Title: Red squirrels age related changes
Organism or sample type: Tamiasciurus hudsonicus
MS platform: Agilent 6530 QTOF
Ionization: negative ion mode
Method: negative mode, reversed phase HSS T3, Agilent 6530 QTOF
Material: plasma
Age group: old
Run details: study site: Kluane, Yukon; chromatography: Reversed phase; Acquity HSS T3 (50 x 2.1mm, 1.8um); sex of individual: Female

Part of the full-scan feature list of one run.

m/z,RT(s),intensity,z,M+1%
266.102,1141,3.1e3,-,-
349.215,1141,2.9e3,-,-
287.612,1141,1.7e3,-,-
435.237,1142,2.9e3,1,31
417.227,1142,3.6e3,1,27
315.189,1142,2.8e3,1,24
293.210,1142,2.0e3,-,-
497.269,1142,1.9e3,-,-
323.220,1142,1.8e3,-,-
349.221,1143,3.2e3,-,-
594.305,1143,2.5e3,1,33
201.149,1143,1.8e3,-,-
639.374,1143,3.4e3,1,39
403.304,1143,1.6e3,-,-
365.231,1144,5.3e3,-,-
609.336,1144,1.9e3,-,-
531.309,1145,7.5e3,1,37
313.237,1146,3.2e3,1,29
331.248,1146,6.7e3,1,22
387.229,1146,1.8e3,-,-
371.207,1147,1.0e4,1,24
401.204,1147,4.0e3,1,35
403.212,1147,2.1e3,-,-
309.205,1148,2.3e3,1,29
411.238,1148,4.7e3,1,27
399.207,1148,2.2e3,1,34
275.861,1149,4.6e3,-,-
273.863,1149,4.1e3,-,-
242.947,1149,1.8e3,-,-
277.859,1149,2.6e3,-,-
279.864,1150,1.9e3,-,-
431.263,1151,2.1e3,1,29
299.166,1151,4.9e3,1,25
429.248,1152,2.8e3,1,25
387.286,1153,3.7e3,1,22
379.222,1153,4.1e3,-,-
602.311,1155,1.7e3,1,39
620.323,1157,3.6e3,-,-
221.946,1157,2.5e3,-,-
439.196,1157,2.0e3,1,25
239.068,1158,3.3e3,1,24
579.312,1158,1.7e3,-,-
315.197,1159,7.5e3,1,25
489.343,1159,3.4e3,1,33
471.242,1160,5.0e3,-,-
381.228,1160,4.0e3,1,28
271.834,1160,1.7e3,-,-
331.248,1161,5.6e3,1,23
419.224,1161,1.1e4,1,24
257.176,1161,8.8e3,1,16
472.245,1161,1.7e3,-,-
622.335,1162,2.3e3,-,-
134.892,1163,2.9e3,-,-
385.257,1163,2.3e3,-,-
565.337,1163,1.7e3,-,-
349.214,1164,4.6e3,1,29
307.191,1164,3.3e3,1,31
102.956,1164,2.0e3,-,-
411.237,1165,5.3e3,-,-
604.327,1165,2.4e3,-,-
549.343,1165,3.3e3,1,33
399.202,1166,4.9e3,-,-
437.219,1166,3.7e3,1,31
241.181,1166,2.0e3,1,22
351.217,1166,4.9e3,1,22
445.158,1167,1.9e3,-,-
451.175,1167,2.6e3,-,-
478.039,1167,1.8e3,1,22
385.257,1168,3.0e3,1,34
373.163,1168,2.9e3,-,-
385.253,1168,2.7e3,1,37
667.416,1168,2.0e3,1,50
419.222,1169,9.6e3,1,27
620.322,1169,3.2e3,1,50
341.199,1169,2.2e3,-,-
369.184,1169,9.4e3,1,23
401.198,1169,7.9e3,-,-
251.129,1170,6.2e3,1,15
421.230,1170,5.9e3,1,30
391.168,1170,3.5e3,1,27
494.054,1170,1.7e3,1,31
431.263,1171,7.4e3,1,29
375.208,1171,2.6e3,1,30
365.231,1173,4.2e3,1,30
313.238,1174,8.1e3,1,20
556.327,1174,3.7e3,1,35
363.216,1174,2.0e3,-,-
371.199,1175,5.4e3,1,25
393.184,1175,4.8e3,1,22
671.453,1175,4.4e3,-,-
465.183,1175,2.2e3,1,33
381.228,1175,5.5e3,1,23
471.217,1175,3.1e3,1,29
498.064,1175,1.7e3,-,-
215.165,1177,7.3e3,1,15
349.209,1178,1.1e4,1,23
301.202,1178,2.3e3,-,-
310.210,1179,6.9e3,-,-
568.282,1180,4.9e3,-,-
570.288,1180,3.2e3,-,-
415.200,1180,2.6e3,1,29
646.298,1180,2.5e3,1,40
418.262,1180,2.2e3,-,-
365.228,1183,1.8e3,-,-
345.184,1183,3.5e3,1,21
620.321,1183,3.5e3,1,43
377.199,1183,3.2e3,1,24
287.222,1184,2.4e3,1,25
385.203,1184,3.4e3,1,36
331.193,1185,3.6e3,1,26
626.310,1185,3.6e3,-,-
490.258,1185,3.4e3,1,28
359.209,1185,4.2e3,1,20
523.327,1187,4.1e3,1,37
513.299,1187,1.8e3,-,-
375.205,1187,6.3e3,1,22
349.233,1187,5.2e3,1,26
479.194,1188,2.3e3,-,-
383.242,1190,3.4e3,-,-
215.869,1190,2.1e3,-,-
401.201,1190,1.7e3,-,-
233.154,1191,5.5e3,1,16
646.299,1191,3.0e3,-,-
229.146,1191,2.7e3,-,-
532.303,1191,2.5e3,1,38
351.089,1191,3.6e3,1,24
201.889,1191,1.6e3,-,-
239.165,1192,1.0e4,1,19
417.322,1192,5.5e3,1,32
237.149,1192,1.8e3,-,-
313.237,1192,7.6e3,1,27
568.281,1192,6.1e3,1,36
626.310,1193,3.7e3,1,41
349.220,1193,5.0e3,1,24
134.889,1193,2.8e3,-,-
371.202,1193,1.7e3,-,-
367.230,1194,2.5e3,-,-
173.926,1194,1.7e3,-,-
419.236,1194,4.3e3,1,27
429.249,1194,4.1e3,1,31
490.258,1194,3.9e3,-,-
639.375,1194,2.5e3,1,44
379.213,1194,2.3e3,1,22
399.229,1194,1.9e3,-,-
623.341,1195,1.8e3,-,-
163.897,1196,2.5e3,-,-
483.243,1196,3.2e3,-,-
134.892,1196,2.8e3,-,-
385.257,1196,2.5e3,-,-
267.196,1197,8.6e3,1,17
327.218,1197,3.0e3,1,28
622.355,1197,4.7e3,1,33
183.139,1197,2.1e3,-,-
621.364,1198,7.8e3,-,-
359.208,1198,3.3e3,1,29
941.512,1198,2.2e3,1,58
509.335,1198,2.3e3,-,-
570.298,1199,6.7e3,-,-
277.178,1199,6.1e3,1,18
602.310,1199,5.4e3,1,36
418.263,1199,5.1e3,-,-
648.312,1199,3.0e3,1,40
572.308,1199,2.5e3,-,-
287.612,1199,1.9e3,2,37
624.344,1199,1.7e3,1,48
333.207,1201,3.0e3,1,21
663.485,1201,1.8e3,1,48
527.555,1201,1.6e3,-,-
827.553,1201,6.8e3,1,46
604.204,1201,4.6e3,1,41
651.484,1201,3.4e3,1,45
415.198,1201,3.3e3,-,-
829.576,1201,2.4e3,1,47
624.262,1201,1.8e3,-,-
611.291,1202,2.5e3,1,45
542.334,1202,2.3e3,-,-
640.181,1202,2.6e3,1,37
307.191,1203,2.0e3,-,-
492.273,1203,4.1e3,1,31
791.568,1204,2.3e3,1,55
571.327,1205,4.6e3,1,36
495.261,1205,4.4e3,1,31
646.300,1206,1.7e3,1,43
568.282,1207,4.1e3,1,35
470.053,1208,2.6e3,-,-
445.184,1208,2.4e3,-,-
289.122,1208,2.2e3,-,-
367.167,1208,4.5e3,1,25
570.292,1208,3.1e3,-,-
409.134,1208,2.7e3,1,36
602.309,1208,2.7e3,-,-
472.052,1208,2.5e3,1,22
439.162,1208,2.3e3,-,-
428.107,1208,2.3e3,-,-
438.123,1208,1.9e3,-,-
287.223,1209,1.8e3,-,-
581.329,1209,4.4e3,-,-
566.278,1210,2.2e3,1,40
160.842,1210,2.1e3,-,-
490.258,1211,2.9e3,1,36
325.165,1211,4.0e3,1,19
387.135,1211,1.8e3,-,-
315.197,1211,1.8e3,-,-
303.182,1212,2.3e3,-,-
376.074,1212,1.9e3,-,-
393.182,1213,4.5e3,-,-
378.200,1213,2.5e3,-,-
431.209,1213,2.2e3,1,30
465.182,1213,1.9e3,-,-
671.453,1214,7.4e3,1,46
645.436,1214,4.5e3,1,44
381.228,1214,4.3e3,1,27
209.118,1214,4.3e3,-,-
391.285,1214,3.6e3,1,28
667.418,1214,1.9e3,-,-
437.087,1214,1.9e3,-,-
439.155,1214,1.9e3,1,38
445.195,1214,1.8e3,-,-
369.179,1214,4.3e3,1,22
269.177,1214,3.2e3,1,18
669.433,1214,2.2e3,1,40
379.211,1215,7.4e3,1,27
350.223,1215,1.8e3,-,-
436.090,1215,3.3e3,-,-
601.323,1216,3.3e3,1,38
350.230,1216,2.0e3,-,-
297.208,1216,2.5e3,-,-
604.326,1217,4.9e3,1,40
471.254,1217,4.0e3,1,31
413.244,1217,2.2e3,-,-
267.196,1218,1.9e3,-,-
379.227,1219,3.8e3,1,22
367.247,1219,2.4e3,-,-
221.946,1219,2.0e3,-,-
215.165,1220,2.1e3,1,21
215.869,1220,1.9e3,-,-
315.198,1220,2.2e3,-,-
248.961,1220,1.8e3,-,-
492.274,1221,1.7e3,-,-
401.233,1221,7.5e3,1,26
413.227,1222,3.9e3,-,-
283.191,1222,3.0e3,1,21
119.908,1222,2.1e3,1,14
397.223,1223,2.9e3,1,32
447.256,1223,2.2e3,1,30
413.231,1223,4.0e3,-,-
497.278,1223,1.8e3,-,-
351.218,1223,1.8e3,-,-
381.227,1224,3.6e3,1,25
371.200,1224,2.1e3,-,-
443.187,1224,2.5e3,-,-
421.205,1224,1.7e3,-,-
453.211,1225,5.2e3,1,30
134.892,1225,2.9e3,-,-
271.191,1226,8.2e3,1,17
609.364,1226,2.9e3,-,-
221.154,1227,3.5e3,1,16
417.228,1227,3.0e3,1,34
347.222,1227,2.4e3,1,22
377.235,1228,3.3e3,-,-
242.944,1228,1.7e3,-,-
233.861,1228,1.7e3,-,-
341.200,1229,2.9e3,-,-
239.165,1229,2.3e3,-,-
485.257,1230,3.2e3,-,-
475.307,1230,2.8e3,1,37
831.416,1230,2.7e3,1,49
379.248,1231,2.6e3,1,28
386.213,1231,2.2e3,-,-
465.212,1232,6.6e3,1,30
347.188,1232,4.5e3,-,-
455.184,1232,3.3e3,1,27
433.203,1232,3.0e3,-,-
413.221,1232,1.8e3,-,-
379.244,1233,1.9e3,-,-
351.242,1233,1.7e3,-,-
134.894,1235,2.7e3,-,-
604.326,1235,4.3e3,1,35
333.206,1235,3.7e3,-,-
453.281,1235,2.8e3,1,26
407.280,1236,6.9e3,1,27
453.191,1236,2.9e3,1,22
735.394,1236,2.3e3,1,53
443.256,1236,2.1e3,1,27
436.113,1236,2.1e3,-,-
570.298,1236,3.0e3,-,-
363.220,1236,2.7e3,-,-
447.169,1236,2.5e3,-,-
623.379,1237,6.6e3,1,41
651.376,1237,5.4e3,1,36
499.294,1237,3.3e3,1,39
375.174,1237,3.2e3,-,-
852.537,1237,1.9e3,1,45
287.612,1237,1.8e3,-,-
446.141,1237,1.7e3,-,-
431.338,1237,1.1e4,1,25
243.195,1238,2.2e3,-,-
671.453,1240,1.1e4,1,47
693.435,1240,3.3e3,1,54
465.184,1240,2.2e3,-,-
431.211,1240,2.1e3,-,-
751.397,1240,1.6e3,1,65
393.182,1241,7.1e3,1,24
461.166,1241,2.2e3,-,-
369.262,1241,1.7e3,1,39
471.201,1241,2.8e3,1,38
345.188,1242,3.8e3,-,-
383.186,1242,3.2e3,1,30
651.420,1242,2.1e3,1,49
391.285,1242,4.2e3,1,30
329.189,1242,2.9e3,1,26
209.117,1242,2.7e3,-,-
839.409,1243,2.0e3,1,51
361.206,1243,2.1e3,-,-
385.208,1245,3.6e3,-,-
357.222,1245,2.0e3,-,-
367.247,1246,4.2e3,1,21
251.165,1247,2.8e3,1,16
343.219,1247,1.9e3,-,-
583.344,1247,1.9e3,-,-
343.213,1247,1.8e3,1,24
207.175,1247,1.7e3,-,-
381.229,1248,9.0e3,1,26
582.341,1248,5.5e3,-,-
383.190,1248,3.6e3,1,26
580.326,1249,8.2e3,1,34
570.300,1249,1.8e3,-,-
345.098,1250,4.3e3,1,25
257.212,1250,3.9e3,-,-
407.221,1250,3.5e3,-,-
417.226,1251,1.1e4,1,25
385.215,1251,5.4e3,1,30
699.483,1251,3.1e3,1,50
604.326,1251,2.9e3,1,40
485.220,1251,2.3e3,1,35
253.181,1251,3.3e3,1,21
288.620,1252,6.0e3,-,-
269.212,1252,4.1e3,1,20
353.231,1252,1.8e3,-,-
429.211,1253,7.9e3,1,22
365.233,1253,6.7e3,1,26
723.451,1253,2.3e3,1,39
419.185,1254,3.8e3,1,18
430.213,1254,1.9e3,-,-
497.200,1254,1.7e3,-,-
493.282,1255,2.5e3,-,-
293.212,1256,5.3e3,1,22
102.955,1257,2.3e3,-,-
582.342,1258,4.1e3,1,39
517.374,1258,2.3e3,-,-
481.275,1258,1.7e3,1,38
329.233,1259,2.0e3,-,-
301.158,1259,2.4e3,-,-
606.339,1260,2.2e3,1,54
241.181,1260,7.3e3,1,20
357.262,1260,3.1e3,1,28
395.244,1260,1.8e3,-,-
291.195,1261,4.8e3,1,25
343.213,1261,2.5e3,1,21
371.143,1261,2.1e3,-,-
381.169,1261,6.2e3,1,31
269.212,1261,4.8e3,1,21
381.223,1261,3.4e3,1,27
287.612,1262,1.7e3,2,49
321.242,1262,1.6e3,1,25
604.326,1263,3.0e3,1,37
315.247,1263,2.2e3,-,-
355.215,1263,1.8e3,-,-
367.248,1264,6.4e3,1,24
580.326,1264,4.3e3,1,32
357.223,1264,3.3e3,-,-
429.213,1265,2.0e3,-,-
602.311,1265,4.0e3,1,41
553.373,1265,3.7e3,1,39
543.342,1265,2.1e3,-,-
473.276,1266,4.0e3,1,22
376.226,1266,8.4e3,-,-
913.478,1266,2.1e3,1,64
413.254,1267,6.9e3,1,27
335.225,1267,4.8e3,1,27
403.225,1267,4.7e3,1,27
315.198,1267,4.2e3,1,28
377.245,1268,2.3e3,-,-
415.269,1268,6.8e3,1,26
405.238,1268,5.6e3,1,24
362.203,1269,1.7e3,-,-
293.212,1269,7.5e3,1,25
315.250,1269,3.2e3,-,-
467.217,1269,2.3e3,-,-
343.219,1269,1.9e3,-,-
484.218,1270,2.0e3,-,-
411.240,1270,2.5e3,1,28
295.228,1271,7.3e3,1,21
267.153,1271,1.8e3,-,-
381.231,1271,4.0e3,-,-
393.254,1271,2.3e3,-,-
453.188,1272,4.4e3,-,-
457.236,1272,2.4e3,1,38
421.260,1272,1.0e4,1,31
363.218,1272,8.1e3,1,25
